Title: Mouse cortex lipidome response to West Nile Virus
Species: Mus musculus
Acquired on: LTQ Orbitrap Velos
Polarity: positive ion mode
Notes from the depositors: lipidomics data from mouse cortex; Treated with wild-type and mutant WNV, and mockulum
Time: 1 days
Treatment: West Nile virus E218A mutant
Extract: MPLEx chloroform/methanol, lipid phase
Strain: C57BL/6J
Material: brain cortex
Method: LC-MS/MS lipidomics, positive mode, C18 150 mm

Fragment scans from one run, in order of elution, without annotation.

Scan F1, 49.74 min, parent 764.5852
No.	m/e	Abundance
1	93.070	50
2	95.085	64
3	109.101	40
4	135.117	44
5	184.073	999
6	266.283	246
7	370.272	121
8	401.268	54
9	420.288	41
10	579.524	215
11	623.508	87

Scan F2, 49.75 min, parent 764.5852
No.	m/e	Abundance
1	183.969	236
2	352.212	92
3	383.310	83
4	401.283	140
5	420.305	234
6	421.207	108
7	463.349	115
8	579.567	999
9	623.523	594
10	666.595	117
11	669.673	72
12	690.509	75
13	728.798	84
14	746.666	958

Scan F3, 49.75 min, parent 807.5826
No.	m/e	Abundance
1	183.985	999
2	185.080	122
3	231.035	56
4	462.700	62
5	482.943	110
6	652.553	42
7	653.562	241
8	667.964	83
9	673.198	61
10	709.563	263
11	734.523	57
12	772.711	67
13	789.609	51

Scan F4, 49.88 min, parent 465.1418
No.	m/e	Abundance
1	184.096	142
2	197.097	65
3	310.323	107
4	357.428	306
5	375.351	999
6	376.361	43
7	385.322	77
8	393.426	554
9	394.392	131
10	446.486	87
11	447.525	295
12	448.892	214

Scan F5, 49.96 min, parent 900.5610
No.	m/e	Abundance
1	366.181	101
2	467.289	76
3	572.267	173
4	578.616	67
5	627.706	153
6	641.586	120
7	715.531	999
8	733.628	67
9	760.431	498
10	802.633	170
11	813.582	380
12	841.150	90
13	844.876	122
14	882.516	383

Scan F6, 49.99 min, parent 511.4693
No.	m/e	Abundance
1	355.635	235
2	439.279	466
3	455.433	999

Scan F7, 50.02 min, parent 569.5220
No.	m/e	Abundance
1	241.133	651
2	285.158	999
3	383.096	393
4	427.373	497
5	471.239	218
6	513.504	711
7	550.396	484
8	551.451	235
9	552.652	410
10	555.900	357

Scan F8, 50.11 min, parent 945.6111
No.	m/e	Abundance
1	319.120	148
2	339.113	51
3	363.354	63
4	463.567	49
5	525.460	54
6	627.682	200
7	628.750	54
8	760.479	999
9	857.841	97
10	858.480	294
11	859.458	133
12	881.799	48
13	927.017	111
14	927.808	141

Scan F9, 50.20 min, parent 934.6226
No.	m/e	Abundance
1	627.590	165
2	628.579	368
3	629.592	999
4	878.518	84

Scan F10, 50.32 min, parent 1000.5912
No.	m/e	Abundance
1	250.247	224
2	277.189	161
3	367.178	169
4	471.888	131
5	580.301	189
6	603.222	211
7	640.426	471
8	651.666	999
9	653.266	232
10	732.628	187
11	901.622	282
12	968.870	193
13	969.881	133
14	981.768	672

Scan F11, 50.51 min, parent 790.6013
No.	m/e	Abundance
1	184.013	70
2	309.262	56
3	341.252	83
4	370.128	71
5	395.414	95
6	480.282	58
7	604.679	203
8	605.588	247
9	649.571	999
10	651.605	163
11	692.685	683
12	755.636	50
13	772.666	138
14	773.553	107

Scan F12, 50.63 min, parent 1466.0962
No.	m/e	Abundance
1	732.678	959
2	733.597	999
3	734.567	217
4	746.603	126
5	747.593	159
6	915.600	48
7	916.651	72

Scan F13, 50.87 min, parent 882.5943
No.	m/e	Abundance
1	183.968	999
2	447.343	57
3	794.465	113
4	795.599	187
5	796.448	42
6	865.845	48

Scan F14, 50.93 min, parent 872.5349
No.	m/e	Abundance
1	120.966	215
2	124.037	78
3	222.013	999
4	651.534	82
5	673.515	193

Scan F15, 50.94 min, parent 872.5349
No.	m/e	Abundance
1	221.924	759
2	651.626	167
3	673.541	739
4	771.449	999
5	772.568	61

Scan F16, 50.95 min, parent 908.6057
No.	m/e	Abundance
1	258.115	265
2	282.917	73
3	625.273	47
4	628.593	71
5	649.594	498
6	651.613	447
7	674.181	45
8	723.594	72
9	734.654	55
10	736.409	999
11	807.662	178
12	810.793	67
13	890.776	55
14	908.618	170

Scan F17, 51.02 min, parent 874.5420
No.	m/e	Abundance
1	120.966	262
2	124.036	83
3	222.013	999
4	223.017	174
5	224.017	107
6	653.540	75
7	675.522	187

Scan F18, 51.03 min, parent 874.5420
No.	m/e	Abundance
1	221.906	963
2	222.926	190
3	223.943	92
4	652.572	66
5	653.572	142
6	673.525	117
7	674.595	312
8	675.549	869
9	689.540	89
10	771.464	58
11	772.562	364
12	773.506	999
13	787.544	41

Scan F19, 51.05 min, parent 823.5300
No.	m/e	Abundance
1	195.002	999
2	196.006	138
3	197.006	108
4	342.307	43
5	629.540	64
6	651.521	187

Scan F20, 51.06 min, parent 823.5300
No.	m/e	Abundance
1	194.991	47
2	629.626	76
3	649.655	108
4	650.535	169
5	651.552	999

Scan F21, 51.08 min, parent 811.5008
No.	m/e	Abundance
1	183.884	59
2	207.948	47
3	391.313	68
4	674.654	170
5	713.483	999
6	724.604	44

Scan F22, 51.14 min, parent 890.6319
No.	m/e	Abundance
1	242.016	62
2	607.594	41
3	671.536	65
4	691.452	46
5	705.651	90
6	707.445	999
7	708.416	109
8	805.546	72
9	831.478	343
10	832.512	88
11	871.807	43
12	872.603	51

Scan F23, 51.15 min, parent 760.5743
No.	m/e	Abundance
1	184.093	999
2	185.049	192
3	248.165	174
4	378.049	636
5	673.486	307
6	742.728	84

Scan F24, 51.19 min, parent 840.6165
No.	m/e	Abundance
1	184.141	98
2	556.280	85
3	653.645	393
4	654.629	163
5	655.570	889
6	656.616	122
7	657.490	679
8	673.555	85
9	699.494	144
10	742.516	137
11	753.564	86
12	755.631	249
13	781.411	999
14	822.725	119

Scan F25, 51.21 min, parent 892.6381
No.	m/e	Abundance
1	385.202	148
2	521.220	118
3	564.206	376
4	608.224	94
5	651.673	73
6	673.987	88
7	707.485	394
8	709.448	232
9	794.516	129
10	805.380	325
11	832.635	88
12	833.631	245
13	834.658	999
14	874.632	262

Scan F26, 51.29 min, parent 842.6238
No.	m/e	Abundance
1	383.310	394
2	605.526	579
3	606.688	361
4	657.673	680
5	687.351	437
6	700.544	364
7	704.484	398
8	745.673	418
9	757.719	547
10	783.556	966
11	784.867	415
12	805.247	381
13	814.630	576
14	824.472	999

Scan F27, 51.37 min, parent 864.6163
No.	m/e	Abundance
1	184.211	683
2	258.181	999
3	452.210	538
4	625.523	874
5	627.826	211

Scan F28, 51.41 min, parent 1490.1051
No.	m/e	Abundance
1	732.555	921
2	733.574	261
3	746.656	117
4	758.559	999
5	759.558	320
6	772.572	134
7	915.692	63
8	941.716	53
9	1431.116	47

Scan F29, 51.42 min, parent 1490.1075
No.	m/e	Abundance
1	706.717	59
2	707.627	43
3	732.563	839
4	746.536	136
5	758.563	999
6	772.654	160
7	782.592	90
8	783.626	87
9	915.764	62
10	941.688	71
11	942.624	41

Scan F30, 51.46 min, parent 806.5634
No.	m/e	Abundance
1	183.954	999
2	184.967	161
3	747.591	46
4	748.474	307
